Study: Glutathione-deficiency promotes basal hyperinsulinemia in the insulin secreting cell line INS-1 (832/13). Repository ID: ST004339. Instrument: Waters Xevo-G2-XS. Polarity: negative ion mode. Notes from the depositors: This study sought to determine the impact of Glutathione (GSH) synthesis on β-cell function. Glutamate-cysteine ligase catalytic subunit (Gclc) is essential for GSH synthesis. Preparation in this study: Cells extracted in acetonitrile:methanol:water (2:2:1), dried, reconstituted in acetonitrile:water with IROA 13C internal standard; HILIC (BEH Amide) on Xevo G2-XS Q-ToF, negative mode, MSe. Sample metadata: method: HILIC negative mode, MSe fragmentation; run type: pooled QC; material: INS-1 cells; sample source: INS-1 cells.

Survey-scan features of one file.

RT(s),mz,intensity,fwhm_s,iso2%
136,282.250,5.0e3,31,-
136,301.016,3.2e3,33,-
136,461.269,2.3e3,23,-
137,742.815,4.2e4,3,-
137,341.269,1.3e4,10,-
137,898.582,1.0e4,6,-
138,818.878,7.0e4,4,-
138,744.831,6.5e4,4,-
138,698.489,6.1e4,6,-
138,807.580,2.2e4,5,-
138,669.447,2.2e4,6,-
138,256.237,1.5e4,23,-
138,685.477,1.4e4,9,-
138,480.307,1.1e4,16,-
138,445.269,1.0e4,27,-
138,658.418,9.6e3,13,-
138,455.238,7.7e3,8,-
138,683.464,4.6e3,8,-
138,597.255,3.4e3,12,-
138,959.704,3.1e3,4,-
138,128.015,3.1e3,5,-
138,281.092,2.8e3,7,-
138,411.314,2.5e3,5,-
139,673.478,6.8e4,7,12
139,200.128,3.3e4,7,-
139,732.496,2.0e4,56,-
139,659.462,1.9e4,5,-
139,419.255,1.5e4,9,-
139,685.482,1.4e4,9,-
139,313.237,1.4e4,12,-
139,705.466,1.1e4,7,-
139,170.081,9.4e3,7,-
139,580.304,8.0e3,11,-
139,1014.812,5.2e3,6,-
139,375.032,4.9e3,20,-
139,335.216,4.9e3,10,-
139,582.317,4.8e3,9,-
139,931.667,4.3e3,4,-
139,215.075,4.0e3,8,-
139,642.415,3.0e3,7,-
139,933.571,2.7e3,20,-
140,710.476,3.5e4,4,-
140,643.433,3.3e4,5,-
140,872.569,2.0e4,4,-
140,858.540,1.2e4,8,55
140,429.333,1.1e4,10,-
140,657.450,9.2e3,6,-
140,307.112,8.3e3,7,-
140,417.241,6.8e3,52,-
140,668.432,4.4e3,16,-
140,502.292,2.5e3,6,-
140,369.309,2.2e3,7,-
140,632.434,2.2e3,5,-
141,712.490,7.5e4,5,-
141,721.481,1.9e4,12,-
141,556.303,1.6e4,10,26
141,429.329,1.1e4,8,-
141,619.432,1.1e4,4,-
141,684.464,6.6e3,8,-
141,678.445,5.8e3,4,-
141,415.316,5.6e3,9,-
141,398.105,4.1e3,15,-
141,887.586,4.1e3,12,-
141,641.414,4.0e3,8,-
141,143.071,4.0e3,9,-
141,197.093,3.9e3,9,-
141,329.234,3.4e3,4,-
141,921.603,3.0e3,8,-
141,891.580,3.0e3,7,-
141,287.993,2.7e3,7,-
141,389.213,2.3e3,7,-
141,942.575,2.3e3,7,-
142,686.476,5.8e4,5,-
142,676.490,1.9e4,6,-
142,724.506,1.7e4,7,-
142,617.415,1.4e4,7,-
142,755.481,1.3e4,10,-
142,500.277,5.8e3,15,-
142,242.101,5.7e3,20,-
142,783.535,5.1e3,9,-
142,262.084,4.2e3,9,-
142,122.070,3.9e3,7,-
142,323.217,3.7e3,26,-
142,405.286,3.6e3,7,-
142,524.281,3.2e3,7,-
142,534.316,3.1e3,11,-
142,323.088,3.1e3,8,-
142,425.124,3.0e3,9,-
142,940.575,2.3e3,5,-
142,889.572,2.3e3,13,-
143,662.476,5.0e4,4,-
143,552.271,4.0e4,9,-
143,554.287,1.7e4,10,-
143,660.460,1.3e4,8,-
143,897.603,5.0e3,9,-
143,399.274,2.8e3,11,-
143,366.167,2.7e3,33,-
143,188.010,2.4e3,15,-
143,333.200,2.4e3,5,-
144,391.285,2.0e4,15,-
144,530.286,1.1e4,11,25
144,782.546,1.1e4,10,-
144,901.539,1.0e4,6,-
144,902.553,9.7e3,15,-
144,478.289,6.3e3,15,-
144,155.945,6.3e3,5,-
144,156.944,4.9e3,16,-
144,875.523,4.6e3,9,-
144,305.079,4.1e3,7,-
144,694.450,3.8e3,10,-
144,457.231,3.6e3,12,-
144,931.568,3.6e3,8,-
144,956.582,3.4e3,5,-
144,473.279,3.3e3,12,-
144,371.104,2.5e3,10,-
144,915.558,2.4e3,5,-
144,211.096,2.2e3,7,-
144,502.286,2.2e3,6,-
145,126.001,4.9e4,5,-
145,196.992,3.6e4,17,-
145,119.015,2.3e4,19,-
145,169.990,1.6e4,5,-
145,929.578,1.1e4,4,-
145,506.287,9.8e3,9,-
145,251.994,8.4e3,4,-
145,191.972,8.1e3,5,-
145,231.976,6.4e3,19,-
145,221.028,6.2e3,18,-
145,127.001,5.6e3,10,-
145,237.090,5.5e3,12,-
145,898.567,5.2e3,7,-
145,904.571,4.2e3,12,-
145,610.276,3.5e3,8,-
145,922.578,3.4e3,4,-
145,429.175,3.1e3,6,-
145,596.258,2.6e3,7,-
145,180.034,2.5e3,13,-
145,942.596,2.2e3,6,-
146,154.946,7.1e4,17,-
146,172.956,6.8e4,17,8
146,76.969,3.4e4,18,-
146,232.925,3.1e4,17,-
146,141.016,1.7e4,18,-
146,256.962,1.6e4,5,-
146,178.982,9.7e3,18,-
146,214.913,9.0e3,15,-
146,876.547,8.3e3,17,-
146,314.926,5.9e3,12,-
146,237.990,5.6e3,10,-
146,135.970,5.0e3,63,-
146,234.923,4.9e3,16,-
146,233.923,4.7e3,13,-
146,210.057,4.4e3,28,-
146,95.978,4.1e3,42,-
146,310.143,4.0e3,8,-
146,365.262,3.2e3,11,-
146,568.260,2.4e3,6,-
147,336.908,3.6e3,13,-
147,295.132,3.0e3,10,-
147,257.960,2.9e3,13,-
147,533.279,2.6e3,5,-
147,92.964,2.2e3,12,-
148,201.025,4.9e4,30,-
148,217.001,4.8e4,19,-
148,137.985,3.0e4,17,-
148,329.189,1.5e4,6,-
148,202.986,1.2e4,24,-
148,212.339,8.8e3,17,-
148,452.276,5.3e3,8,-
148,341.276,5.3e3,8,-
148,505.345,4.4e3,10,-
148,514.322,3.4e3,10,-
148,119.975,2.9e3,20,-
148,300.910,2.6e3,11,-
148,906.554,2.6e3,5,-
148,93.972,2.5e3,4,-
149,401.301,3.7e4,8,-
149,387.286,1.7e4,7,-
149,265.049,1.2e4,7,-
149,327.253,4.9e3,4,-
149,432.310,3.8e3,7,-
149,292.891,3.1e3,7,-
149,318.996,3.0e3,6,-
149,338.963,2.9e3,13,-
149,379.255,2.7e3,4,-
150,893.623,1.1e4,6,-
150,194.049,9.7e3,9,-
150,156.027,8.6e3,5,-
150,92.024,7.6e3,8,-
150,891.608,5.1e3,8,-
150,261.028,3.5e3,12,-
150,129.054,3.2e3,9,-
150,948.576,3.2e3,9,-
151,107.036,4.1e4,8,-
151,663.569,3.0e3,11,-
151,162.960,2.8e3,6,-
151,708.448,2.5e3,8,-
152,96.959,7.9e3,10,-
152,368.978,6.2e3,5,-
153,252.091,4.3e4,6,-
153,212.223,4.0e4,94,-
153,251.088,2.0e4,8,-
153,209.044,2.0e4,6,-
153,325.064,1.2e4,6,-
153,187.007,1.1e4,34,-
153,561.355,5.2e3,15,-
153,264.090,5.0e3,12,-
153,531.276,4.7e3,10,-
153,194.936,4.0e3,12,-
153,907.538,2.4e3,10,-
154,787.597,2.9e4,6,-
154,642.485,2.8e4,6,-
154,773.580,2.4e4,6,-
154,640.469,1.8e4,5,-
154,616.468,1.7e4,5,-
154,111.019,1.1e4,12,-
154,255.088,8.9e3,8,-
154,668.497,8.0e3,7,-
154,669.504,7.6e3,5,-
154,287.066,5.1e3,11,-
154,228.094,4.4e3,8,-
154,594.415,4.4e3,6,-
154,535.340,4.1e3,10,-
154,165.068,4.0e3,5,-
154,580.396,3.7e3,5,-
154,183.101,2.7e3,5,-
154,906.547,2.6e3,9,-
154,932.578,2.6e3,8,-
155,614.454,4.5e4,5,-
155,279.036,3.6e4,6,-
155,761.577,3.2e4,6,-
155,509.287,3.0e4,4,-
155,288.070,1.7e4,5,-
155,566.380,1.2e4,6,-
155,506.355,6.0e3,5,-
155,814.539,4.7e3,12,-
155,263.080,3.0e3,16,-
156,248.973,2.0e4,136,-
156,520.375,7.6e3,11,-
156,290.064,4.9e3,8,-
156,487.304,4.5e3,6,-
156,112.050,4.2e3,7,-
157,763.550,7.1e4,5,-
157,497.165,5.3e4,5,11
157,418.306,1.6e4,7,-
157,468.300,1.5e4,5,-
157,307.110,1.4e4,6,-
157,519.148,1.1e4,4,-
157,851.440,9.3e3,4,-
157,968.537,7.1e3,7,-
157,855.446,7.1e3,4,-
157,420.323,6.7e3,6,-
157,824.493,6.6e3,7,-
157,570.368,5.8e3,4,-
157,984.527,5.3e3,13,-
157,814.524,4.9e3,13,-
157,683.508,4.7e3,4,-
157,1010.544,4.3e3,9,-
157,986.554,4.3e3,11,-
157,966.523,4.2e3,5,-
157,327.185,4.1e3,11,-
157,157.907,4.0e3,5,-
157,871.578,3.8e3,9,-
157,413.290,3.5e3,5,-
157,942.520,3.4e3,7,-
157,982.519,3.1e3,11,-
157,964.631,2.8e3,7,-
157,273.933,2.5e3,4,-
158,542.336,4.5e4,6,31
158,792.540,3.9e4,11,-
158,820.562,3.6e4,10,43
158,934.584,3.4e4,12,-
158,723.517,2.3e4,6,33
158,768.526,2.2e4,9,-
158,140.047,2.1e4,5,-
158,844.560,2.0e4,11,-
158,673.525,1.9e4,6,-
158,313.239,1.9e4,5,-
158,540.320,1.8e4,7,-
158,144.869,1.4e4,12,-
158,846.568,1.0e4,12,-
158,550.304,9.6e3,6,-
158,553.266,7.9e3,6,-
158,119.043,7.9e3,7,-
158,671.510,5.5e3,5,-
158,741.520,4.8e3,12,-
158,148.863,4.5e3,12,-
158,518.359,4.4e3,8,-
158,962.614,3.7e3,18,69
158,811.460,3.4e3,4,-
158,176.057,3.4e3,5,-
158,385.260,3.1e3,8,-
158,402.143,2.7e3,10,-
159,659.513,6.3e4,7,8
159,709.506,5.6e4,7,33
159,936.596,2.6e4,15,41
159,816.539,2.3e4,12,-
159,490.328,2.1e4,8,-
159,657.498,1.6e4,7,-
159,597.289,1.5e4,9,36
159,707.491,1.4e4,7,-
159,541.168,1.3e4,6,-
159,146.865,1.3e4,13,-
159,277.155,1.3e4,10,-
159,309.090,1.3e4,7,-
159,176.842,5.4e3,43,-
159,299.222,4.4e3,11,-
159,201.068,2.7e3,5,-
159,668.442,2.5e3,4,-
160,310.092,5.9e4,7,-
160,498.289,5.7e4,4,-
160,406.040,2.8e4,5,36
160,166.017,2.2e4,20,-
160,551.204,1.4e4,5,-
160,478.330,1.3e4,8,-
160,416.071,1.3e4,5,-
160,415.070,1.2e4,5,-
160,414.068,1.1e4,5,-
160,540.178,8.8e3,20,-
160,178.841,8.5e3,48,-
160,483.153,8.4e3,6,-
160,412.114,4.9e3,6,-
160,418.068,4.7e3,4,-
160,207.012,4.5e3,4,-
160,423.105,3.9e3,4,-
160,180.838,3.8e3,44,-
160,327.068,3.4e3,12,-
160,328.063,3.2e3,11,-
160,645.493,3.2e3,4,-
160,136.890,2.5e3,10,-
161,377.258,6.2e4,4,-
161,908.565,5.9e4,13,-
161,514.306,4.3e4,7,-
161,379.255,1.9e4,4,-
161,505.299,1.3e4,6,-
161,249.125,1.2e4,6,-
161,252.940,1.1e4,32,-
161,642.424,1.1e4,6,40
161,592.433,7.6e3,5,-
161,292.203,6.9e3,10,-
161,640.410,6.7e3,8,-
161,266.104,6.5e3,6,-
161,590.421,5.4e3,8,-
161,192.052,4.3e3,5,-
161,324.086,4.3e3,5,-
161,978.606,4.1e3,11,-
161,211.104,4.1e3,5,-
161,330.075,2.7e3,5,-
162,641.316,2.7e4,9,-
162,516.305,1.7e4,7,-
162,643.312,1.0e4,9,-
162,134.893,6.8e3,32,-
162,181.011,5.6e3,4,-
162,291.202,5.2e3,8,-
162,262.084,4.1e3,15,-
162,1018.639,4.0e3,5,-
162,681.475,3.9e3,4,-
162,358.088,3.0e3,11,-
162,615.261,2.5e3,4,-
162,154.947,2.2e3,7,-
163,948.563,1.3e4,13,-
163,235.074,7.5e3,21,-
163,564.402,7.1e3,6,-
163,206.084,6.2e3,8,-
163,830.533,6.0e3,10,-
163,695.466,5.8e3,20,-
163,980.626,4.0e3,14,-
163,163.839,2.9e3,11,-
163,275.035,2.9e3,10,-
163,669.449,2.8e3,12,-
163,471.333,2.6e3,9,-
164,685.342,4.2e4,10,36
164,130.888,3.4e4,13,-
164,450.298,2.2e4,11,-
164,469.140,1.7e4,54,-
164,346.069,1.6e4,33,39
164,882.554,9.4e3,8,-
164,614.391,9.2e3,6,41
164,808.552,8.6e3,8,-
164,342.080,8.0e3,22,-
164,562.385,6.9e3,7,-
164,431.148,5.9e3,31,-
164,466.141,4.6e3,52,-
164,344.077,4.1e3,26,-
164,357.083,4.0e3,13,-
164,774.538,3.8e3,18,-
164,611.221,3.3e3,14,-
164,331.918,3.1e3,21,-
164,613.383,3.0e3,4,-
164,508.913,2.5e3,4,-
165,398.103,3.2e4,37,38
165,630.333,2.2e4,5,-
165,922.551,2.2e4,13,-
165,632.343,1.8e4,6,-
165,276.930,1.3e4,10,-
165,94.924,1.1e4,23,-
165,806.538,9.3e3,7,-
165,471.139,6.8e3,55,-
165,819.536,6.3e3,10,-
165,356.092,6.0e3,37,-
